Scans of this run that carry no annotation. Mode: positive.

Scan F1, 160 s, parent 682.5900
mz = [70.064, 126.052, 127.084, 129.099, 147.073, 155.078, 157.094, 185.088, 186.120, 195.109, 226.114, 244.124, 252.129, 283.135, 283.171, 380.220, 477.270, 623.336];
I = [39, 16, 37, 50, 28, 46, 93, 33, 21, 18, 42, 100, 16, 27, 43, 53, 20, 22];

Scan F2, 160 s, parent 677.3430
mz = [70.063, 126.052, 127.084, 129.100, 147.073, 155.078, 157.094, 185.088, 186.120, 195.108, 226.114, 244.124, 252.128, 283.134, 283.170, 323.164, 380.220, 477.270];
I = [38, 24, 73, 46, 16, 100, 67, 22, 19, 22, 40, 75, 24, 29, 35, 15, 47, 18];

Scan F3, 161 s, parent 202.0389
mz = [92.048, 131.058, 143.057, 158.067, 170.068, 175.029, 176.030, 177.027, 202.039];
I = [3, 24, 3, 2, 3, 91, 5, 3, 100];

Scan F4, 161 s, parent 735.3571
mz = [70.063, 110.069, 126.052, 127.084, 129.100, 155.078, 157.093, 195.108, 226.114, 244.125, 252.128, 283.134, 283.169, 323.166, 380.185, 380.218, 605.266, 735.356];
I = [47, 30, 38, 100, 34, 97, 22, 28, 54, 21, 34, 35, 22, 19, 24, 34, 19, 28];

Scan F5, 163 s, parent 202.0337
mz = [92.047, 131.054, 143.054, 175.024, 176.025, 177.019, 202.033];
I = [5, 20, 7, 81, 5, 4, 100];

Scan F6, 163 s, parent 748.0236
mz = [70.062, 98.055, 126.049, 127.081, 129.096, 155.074, 167.110, 195.103, 226.108, 244.118, 252.123, 283.127, 341.166, 349.170, 380.211, 696.333, 696.668, 697.002];
I = [26, 10, 20, 77, 14, 100, 11, 17, 20, 33, 25, 14, 38, 10, 14, 16, 18, 14];

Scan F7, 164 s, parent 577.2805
mz = [70.062, 98.056, 115.081, 126.049, 127.081, 129.096, 155.074, 167.110, 186.116, 195.103, 226.109, 244.118, 252.124, 283.128, 283.163, 349.170, 380.210, 500.249];
I = [45, 18, 14, 23, 81, 42, 100, 14, 18, 27, 47, 29, 23, 30, 24, 17, 24, 16];

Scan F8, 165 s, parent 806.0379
mz = [70.062, 115.081, 126.049, 127.081, 129.096, 138.049, 155.074, 195.104, 226.108, 244.118, 283.127, 283.163, 380.210, 477.259, 748.686, 749.018, 749.353, 806.038];
I = [38, 25, 36, 67, 35, 25, 88, 25, 98, 100, 53, 30, 56, 32, 34, 43, 32, 27];

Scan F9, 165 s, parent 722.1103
mz = [70.062, 98.057, 126.051, 127.082, 129.098, 147.071, 155.076, 186.117, 195.107, 226.111, 244.121, 252.125, 266.105, 283.131, 283.167, 349.175, 380.215, 477.262];
I = [33, 17, 32, 72, 36, 22, 100, 15, 28, 44, 90, 34, 14, 31, 38, 15, 54, 28];

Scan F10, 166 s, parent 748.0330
mz = [70.063, 126.051, 127.082, 129.098, 141.097, 155.076, 167.112, 169.092, 186.117, 195.106, 198.117, 226.111, 244.121, 252.126, 283.131, 283.167, 341.170, 380.215];
I = [44, 38, 81, 41, 24, 100, 20, 18, 20, 35, 20, 50, 60, 32, 32, 24, 34, 36];

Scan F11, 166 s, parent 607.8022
mz = [70.063, 115.082, 126.051, 127.082, 129.098, 141.098, 155.076, 157.092, 169.092, 186.118, 195.107, 198.117, 226.111, 252.126, 266.107, 283.131, 283.166, 380.212];
I = [97, 34, 39, 49, 63, 34, 78, 37, 28, 26, 40, 32, 100, 26, 31, 58, 43, 53];

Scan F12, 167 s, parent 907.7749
mz = [147.072, 155.077, 157.093, 185.087, 226.112, 244.123, 283.132, 283.169, 380.219, 457.745, 477.267, 598.807, 599.306, 623.334, 720.382, 762.857, 817.429, 907.774];
I = [15, 24, 39, 22, 25, 100, 21, 18, 44, 21, 21, 23, 16, 19, 23, 16, 17, 92];

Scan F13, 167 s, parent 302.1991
mz = [86.094, 87.098, 110.068, 118.083, 120.079, 157.129, 158.131, 185.127, 185.157, 231.118, 231.162];
I = [100, 3, 14, 3, 3, 46, 2, 4, 2, 3, 4];

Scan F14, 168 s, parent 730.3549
mz = [70.063, 126.051, 127.083, 129.099, 147.072, 155.077, 157.093, 195.108, 226.112, 244.122, 245.125, 252.128, 283.132, 283.168, 331.152, 380.218, 496.248, 504.232];
I = [21, 18, 28, 10, 25, 45, 9, 15, 16, 100, 13, 14, 11, 13, 16, 19, 13, 11];

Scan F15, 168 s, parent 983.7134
mz = [70.063, 126.051, 127.083, 138.051, 155.077, 157.093, 168.061, 185.087, 195.109, 204.080, 226.112, 244.122, 252.128, 283.133, 283.168, 380.218, 477.264, 983.713];
I = [26, 31, 51, 33, 70, 29, 27, 20, 20, 23, 48, 100, 30, 39, 27, 46, 26, 27];

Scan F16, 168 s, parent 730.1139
mz = [70.064, 126.053, 127.084, 129.100, 147.074, 155.079, 157.095, 195.110, 226.115, 244.125, 245.128, 252.130, 283.136, 283.172, 331.155, 380.222, 477.269, 496.254];
I = [23, 19, 34, 11, 26, 52, 11, 18, 19, 100, 13, 16, 13, 14, 15, 23, 10, 11];

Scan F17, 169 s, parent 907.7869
mz = [70.064, 126.053, 127.085, 129.100, 155.079, 157.095, 185.089, 195.110, 226.115, 244.126, 252.131, 283.136, 283.172, 380.222, 477.271, 598.815, 763.369, 907.785];
I = [24, 19, 21, 19, 38, 44, 31, 19, 43, 83, 19, 35, 30, 59, 27, 19, 19, 100];

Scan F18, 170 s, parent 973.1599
mz = [70.065, 126.054, 127.086, 129.101, 138.054, 155.081, 157.096, 185.091, 195.112, 226.118, 244.128, 252.133, 283.139, 283.175, 349.185, 380.227, 477.276, 973.160];
I = [28, 28, 49, 22, 17, 100, 35, 25, 23, 54, 47, 40, 44, 25, 22, 52, 19, 36];

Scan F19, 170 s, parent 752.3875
mz = [70.065, 115.086, 126.054, 127.086, 129.101, 155.081, 157.096, 195.113, 198.123, 226.118, 244.129, 252.132, 266.113, 283.139, 283.175, 354.176, 380.225, 477.272];
I = [51, 26, 28, 40, 41, 57, 45, 30, 28, 100, 29, 19, 22, 49, 29, 28, 43, 18];

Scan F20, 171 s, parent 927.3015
mz = [70.065, 126.054, 127.086, 129.102, 155.081, 157.097, 185.091, 195.112, 226.118, 244.128, 252.133, 266.114, 283.139, 283.175, 380.227, 477.278, 574.329, 762.875];
I = [29, 25, 31, 25, 54, 47, 28, 27, 63, 100, 22, 17, 54, 31, 67, 27, 18, 19];

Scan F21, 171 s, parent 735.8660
mz = [70.065, 115.086, 126.054, 127.086, 129.102, 155.081, 157.096, 195.112, 198.123, 226.118, 244.128, 266.112, 283.139, 283.174, 323.171, 380.197, 380.226, 662.356];
I = [54, 27, 34, 59, 40, 83, 36, 38, 31, 100, 25, 25, 60, 34, 21, 26, 50, 21];

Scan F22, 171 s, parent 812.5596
mz = [70.065, 115.086, 126.054, 127.086, 129.101, 155.081, 157.096, 167.117, 185.091, 195.112, 198.123, 226.118, 252.133, 266.113, 283.139, 283.175, 380.227, 477.276];
I = [51, 31, 36, 55, 39, 70, 50, 20, 26, 32, 31, 100, 30, 26, 71, 41, 66, 29];

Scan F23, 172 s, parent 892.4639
mz = [70.065, 115.086, 126.055, 127.086, 129.102, 155.081, 157.096, 195.112, 198.124, 226.118, 244.129, 252.133, 283.140, 283.176, 354.176, 380.228, 477.273, 892.460];
I = [42, 25, 30, 38, 33, 56, 28, 24, 27, 100, 56, 22, 55, 22, 34, 45, 19, 26];

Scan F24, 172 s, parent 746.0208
mz = [70.065, 115.086, 126.054, 127.086, 129.102, 155.081, 157.096, 185.092, 195.112, 198.123, 226.118, 252.134, 266.113, 283.139, 283.175, 354.176, 380.194, 380.226];
I = [53, 28, 24, 34, 38, 45, 48, 20, 23, 29, 100, 18, 18, 49, 26, 18, 24, 38];

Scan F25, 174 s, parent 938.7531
mz = [70.067, 115.090, 126.058, 127.090, 155.085, 157.100, 195.117, 198.128, 226.124, 252.141, 283.146, 354.185, 380.238, 786.434, 885.153, 885.484, 899.987, 938.753];
I = [29, 22, 21, 57, 100, 25, 26, 24, 100, 35, 36, 35, 36, 28, 28, 21, 19, 77];

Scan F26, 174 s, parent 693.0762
mz = [70.067, 115.089, 127.090, 129.105, 155.085, 157.101, 185.097, 186.128, 195.117, 198.128, 226.124, 244.135, 283.147, 283.183, 341.190, 354.185, 380.235, 451.275];
I = [47, 28, 19, 31, 27, 56, 24, 18, 20, 26, 100, 31, 32, 19, 34, 20, 25, 19];

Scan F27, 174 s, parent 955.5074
mz = [115.089, 155.085, 226.124, 283.147, 297.162, 337.159, 354.185, 380.238, 664.116, 687.313, 786.099, 786.434, 786.768, 787.101, 884.817, 885.153, 885.486, 885.820];
I = [23, 19, 96, 22, 33, 21, 49, 23, 18, 27, 57, 68, 44, 26, 68, 100, 81, 42];

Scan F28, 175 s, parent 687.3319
mz = [86.101, 133.067, 136.082, 137.086, 226.131, 231.073, 248.100, 249.173, 250.176, 251.116, 277.168, 278.172, 279.112, 411.171, 412.174, 440.240, 555.272, 687.329];
I = [6, 17, 100, 9, 12, 9, 28, 81, 14, 16, 53, 10, 30, 27, 7, 7, 7, 9];

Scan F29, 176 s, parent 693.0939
mz = [70.069, 115.092, 129.109, 141.110, 155.089, 157.105, 169.106, 195.123, 198.134, 226.130, 243.157, 244.142, 283.154, 297.170, 341.199, 354.195, 380.213, 380.246];
I = [40, 27, 20, 26, 24, 29, 24, 17, 24, 100, 16, 21, 32, 15, 27, 25, 17, 22];

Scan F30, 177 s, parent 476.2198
mz = [84.086, 88.043, 102.060, 112.092, 120.087, 129.109, 139.057, 175.127, 268.107, 296.208, 297.183, 314.210, 360.255, 375.881, 381.887, 382.223, 424.780, 427.299];
I = [30, 25, 35, 29, 62, 70, 29, 100, 48, 35, 23, 26, 26, 19, 71, 35, 24, 48];

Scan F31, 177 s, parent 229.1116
mz = [73.014, 73.031, 88.025, 110.076, 113.022, 114.029, 115.038, 116.037, 117.033, 127.038, 155.072, 156.091, 183.104, 229.112];
I = [4, 2, 6, 3, 2, 20, 100, 5, 7, 5, 2, 4, 11, 42];

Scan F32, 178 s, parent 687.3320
mz = [70.069, 115.092, 127.093, 129.108, 141.109, 155.089, 157.105, 169.105, 185.101, 198.133, 226.130, 243.157, 283.155, 283.191, 297.171, 323.188, 354.195, 380.247];
I = [54, 29, 24, 19, 34, 27, 37, 25, 17, 25, 100, 16, 33, 18, 16, 16, 24, 19];

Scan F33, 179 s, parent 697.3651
mz = [70.066, 115.089, 141.105, 155.085, 157.101, 169.100, 195.117, 198.128, 226.124, 243.150, 244.135, 283.147, 297.162, 337.158, 341.190, 354.185, 380.203, 636.355];
I = [43, 30, 34, 30, 30, 27, 18, 24, 100, 18, 17, 31, 18, 21, 21, 31, 18, 18];

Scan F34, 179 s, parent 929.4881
mz = [155.085, 157.100, 198.128, 226.123, 244.135, 283.147, 297.163, 337.158, 354.185, 380.235, 786.099, 786.432, 786.766, 787.099, 884.816, 885.150, 885.485, 885.820];
I = [29, 21, 24, 100, 20, 28, 28, 22, 40, 25, 49, 64, 40, 23, 52, 78, 61, 28];

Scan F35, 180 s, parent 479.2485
mz = [70.065, 84.044, 110.071, 115.086, 136.074, 144.080, 146.061, 159.093, 175.118, 188.070, 205.097, 226.118, 400.194, 432.734, 440.744, 448.902, 457.903, 458.238];
I = [18, 18, 49, 17, 12, 19, 30, 30, 11, 100, 14, 21, 15, 16, 12, 15, 31, 11];

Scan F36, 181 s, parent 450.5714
mz = [84.080, 86.096, 110.072, 120.081, 121.083, 129.101, 158.092, 173.092, 175.117, 191.117, 201.089, 219.111, 232.140, 233.163, 240.134, 259.143, 276.167, 277.169];
I = [13, 15, 7, 100, 7, 45, 13, 12, 20, 14, 12, 13, 9, 11, 15, 7, 86, 12];

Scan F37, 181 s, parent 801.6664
mz = [70.065, 101.070, 115.086, 126.054, 127.086, 129.102, 155.081, 157.096, 195.112, 198.123, 226.118, 244.129, 252.133, 283.139, 337.147, 354.176, 380.225, 786.414];
I = [49, 22, 26, 28, 39, 25, 51, 21, 27, 19, 100, 43, 24, 35, 17, 28, 32, 16];

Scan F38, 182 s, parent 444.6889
mz = [88.039, 115.050, 133.061, 136.075, 137.078, 157.060, 167.045, 174.087, 185.055, 202.082, 203.084, 213.051, 231.061, 248.086, 249.158, 251.101, 320.123, 365.143];
I = [6, 9, 19, 100, 10, 17, 5, 12, 20, 85, 9, 6, 9, 5, 11, 5, 13, 19];

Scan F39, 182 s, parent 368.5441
mz = [70.065, 84.081, 86.095, 103.053, 112.086, 120.080, 121.083, 129.102, 130.102, 158.091, 175.121, 186.125, 193.035, 199.107, 227.102, 232.141, 254.157, 318.125];
I = [10, 17, 18, 8, 5, 100, 12, 54, 6, 9, 9, 10, 8, 12, 13, 12, 10, 7];

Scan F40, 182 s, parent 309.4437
mz = [86.096, 107.049, 108.052, 110.070, 119.048, 136.076, 146.059, 229.028, 247.035, 253.093, 261.106, 270.111, 271.041, 274.053, 278.079, 288.061, 305.121, 306.073];
I = [5, 100, 9, 14, 12, 27, 9, 8, 6, 7, 8, 8, 5, 5, 6, 5, 10, 5];

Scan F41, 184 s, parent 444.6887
mz = [87.055, 88.039, 91.053, 110.072, 115.049, 133.060, 136.075, 137.077, 157.060, 174.088, 185.056, 202.082, 203.076, 231.060, 249.160, 320.124, 365.144, 443.151];
I = [6, 5, 5, 11, 9, 13, 100, 9, 11, 7, 18, 55, 5, 10, 8, 13, 9, 6];

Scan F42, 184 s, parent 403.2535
mz = [70.065, 86.097, 110.072, 119.048, 120.081, 136.075, 146.060, 173.128, 174.133, 188.070, 191.081, 201.124, 202.049, 203.138, 220.059, 233.090, 248.053, 250.118];
I = [11, 65, 12, 17, 11, 100, 18, 95, 12, 12, 12, 26, 13, 17, 15, 15, 12, 39];

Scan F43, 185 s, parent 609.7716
mz = [70.064, 84.045, 101.070, 115.087, 136.075, 137.078, 181.097, 198.123, 226.117, 227.120, 247.106, 264.134, 275.103, 283.130, 292.129, 337.150, 389.180, 517.236];
I = [7, 9, 12, 7, 100, 11, 32, 11, 44, 7, 9, 8, 8, 13, 29, 9, 13, 15];

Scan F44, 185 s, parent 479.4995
mz = [70.064, 84.044, 110.071, 112.087, 115.085, 132.080, 144.081, 146.059, 159.093, 188.070, 189.073, 226.118, 268.139, 399.882, 400.197, 448.902, 457.899, 458.237];
I = [19, 14, 38, 14, 12, 14, 14, 46, 24, 100, 22, 15, 11, 11, 12, 14, 15, 17];

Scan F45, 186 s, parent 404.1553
mz = [70.066, 110.070, 112.086, 120.080, 129.101, 136.074, 202.050, 220.060, 221.064, 229.059, 230.044, 247.068, 248.055, 301.118, 344.124, 345.108, 387.128, 404.154];
I = [13, 25, 24, 22, 12, 16, 52, 100, 15, 33, 42, 30, 86, 20, 16, 21, 35, 50];

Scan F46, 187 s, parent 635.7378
mz = [129.102, 157.060, 175.118, 254.077, 268.093, 288.202, 435.269, 445.738, 494.245, 494.747, 528.756, 529.253, 537.761, 538.262, 538.763, 563.363, 586.749, 587.249];
I = [17, 14, 37, 16, 19, 21, 46, 18, 30, 20, 13, 14, 100, 68, 23, 23, 50, 37];

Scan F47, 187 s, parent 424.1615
mz = [84.045, 84.081, 86.097, 88.038, 97.040, 111.055, 120.080, 129.102, 139.048, 156.112, 158.091, 167.045, 175.119, 233.165, 256.013, 268.092, 271.176, 288.202];
I = [16, 35, 18, 23, 15, 15, 79, 74, 16, 17, 21, 23, 100, 32, 15, 36, 23, 67];

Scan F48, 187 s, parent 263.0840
mz = [79.054, 103.054, 107.049, 115.032, 131.050, 162.969, 163.973, 168.023, 169.028, 175.965, 176.968, 190.977, 191.979, 214.976, 215.979, 260.008, 261.011, 263.084];
I = [5, 22, 15, 13, 7, 5, 6, 5, 7, 4, 8, 4, 7, 4, 11, 14, 100, 9];

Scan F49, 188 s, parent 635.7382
mz = [129.102, 175.119, 188.068, 288.203, 435.269, 494.248, 494.746, 529.249, 529.745, 537.761, 538.262, 538.764, 563.362, 578.232, 586.747, 587.250, 632.985, 633.321];
I = [41, 64, 38, 27, 55, 35, 30, 51, 28, 100, 84, 24, 30, 30, 48, 37, 34, 47];

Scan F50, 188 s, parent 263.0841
mz = [103.053, 107.047, 110.072, 115.033, 131.001, 131.048, 154.018, 163.972, 168.023, 169.028, 175.966, 176.967, 188.967, 191.980, 214.977, 215.978, 260.008, 261.011];
I = [6, 4, 7, 7, 4, 4, 5, 5, 7, 4, 4, 4, 5, 8, 4, 15, 14, 100];

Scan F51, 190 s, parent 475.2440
mz = [70.065, 84.043, 110.071, 115.086, 118.065, 132.079, 144.080, 146.059, 159.090, 188.070, 189.072, 226.119, 383.167, 399.883, 423.717, 442.896, 452.227, 457.901];
I = [26, 20, 42, 16, 12, 13, 14, 37, 19, 100, 13, 14, 16, 13, 13, 12, 16, 17];

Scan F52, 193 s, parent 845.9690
mz = [70.064, 86.096, 115.086, 126.055, 127.086, 129.102, 155.081, 195.112, 198.123, 226.118, 252.133, 266.113, 283.140, 283.175, 380.194, 380.226, 477.275, 582.253];
I = [39, 19, 24, 24, 33, 27, 50, 25, 30, 100, 18, 23, 71, 26, 25, 48, 21, 22];

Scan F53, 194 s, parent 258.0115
mz = [103.052, 130.064, 131.072, 132.079, 139.030, 141.027, 147.067, 166.041, 167.025, 167.049, 168.039, 169.046, 210.982, 238.098, 239.102, 240.095, 256.014, 258.011];
I = [10, 18, 80, 25, 79, 32, 9, 51, 15, 76, 20, 28, 9, 100, 16, 39, 42, 31];

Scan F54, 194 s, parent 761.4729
mz = [70.065, 86.096, 115.086, 127.086, 129.102, 155.081, 157.097, 195.113, 198.124, 226.083, 226.118, 266.112, 283.140, 283.176, 380.193, 380.227, 477.276, 689.861];
I = [42, 20, 26, 33, 42, 36, 18, 22, 23, 20, 100, 21, 54, 28, 19, 39, 23, 17];

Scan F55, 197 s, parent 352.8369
mz = [70.064, 71.068, 83.060, 110.071, 111.074, 112.088, 120.081, 121.083, 124.087, 130.065, 167.092, 195.089, 197.103, 207.088, 208.067, 225.099, 277.141, 310.154];
I = [23, 5, 8, 100, 9, 7, 41, 7, 5, 10, 6, 7, 22, 6, 7, 23, 6, 7];

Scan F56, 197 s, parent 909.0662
mz = [70.065, 115.086, 126.055, 127.086, 129.101, 155.081, 195.112, 198.124, 226.118, 252.133, 266.114, 283.139, 283.175, 311.170, 339.164, 380.194, 380.226, 582.252];
I = [40, 33, 23, 33, 33, 52, 22, 31, 100, 21, 23, 92, 26, 21, 24, 28, 42, 30];

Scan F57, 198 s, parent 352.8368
mz = [70.065, 93.043, 110.070, 111.074, 112.086, 120.080, 152.081, 157.109, 164.085, 167.089, 197.102, 207.087, 225.098, 256.131, 277.142, 301.149, 310.158, 345.174];
I = [9, 7, 100, 12, 12, 24, 8, 5, 6, 6, 15, 10, 23, 6, 7, 7, 5, 5];

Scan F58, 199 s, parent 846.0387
mz = [86.096, 244.091, 365.693, 381.174, 422.235, 426.195, 458.233, 555.235, 563.810, 643.346, 670.262, 730.377, 807.706, 813.045, 813.380, 813.714, 834.904, 843.461];
I = [33, 37, 37, 38, 28, 52, 100, 69, 44, 28, 40, 62, 29, 33, 40, 30, 30, 34];

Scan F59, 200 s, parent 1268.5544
mz = [232.139, 426.194, 458.233, 459.235, 555.238, 643.346, 670.263, 730.380, 731.381, 843.460, 1126.613, 1127.613, 1219.067, 1219.569, 1220.070, 1220.570, 1221.070, 1268.555];
I = [7, 3, 32, 7, 5, 5, 5, 9, 3, 4, 4, 3, 23, 28, 17, 8, 3, 100];

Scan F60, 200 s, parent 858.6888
mz = [86.096, 129.102, 155.081, 232.137, 458.232, 563.810, 643.348, 730.380, 731.380, 825.694, 826.030, 826.362, 826.698, 827.698, 828.036, 828.366, 843.465, 858.688];
I = [19, 20, 20, 34, 48, 19, 30, 65, 21, 57, 54, 47, 25, 43, 39, 31, 30, 100];

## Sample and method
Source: Homo sapiens
Mass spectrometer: maXis
Run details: time: time point 4; material: saliva; method: Vials; extract: methanol
Title: SEED - Saliva Metabolomics
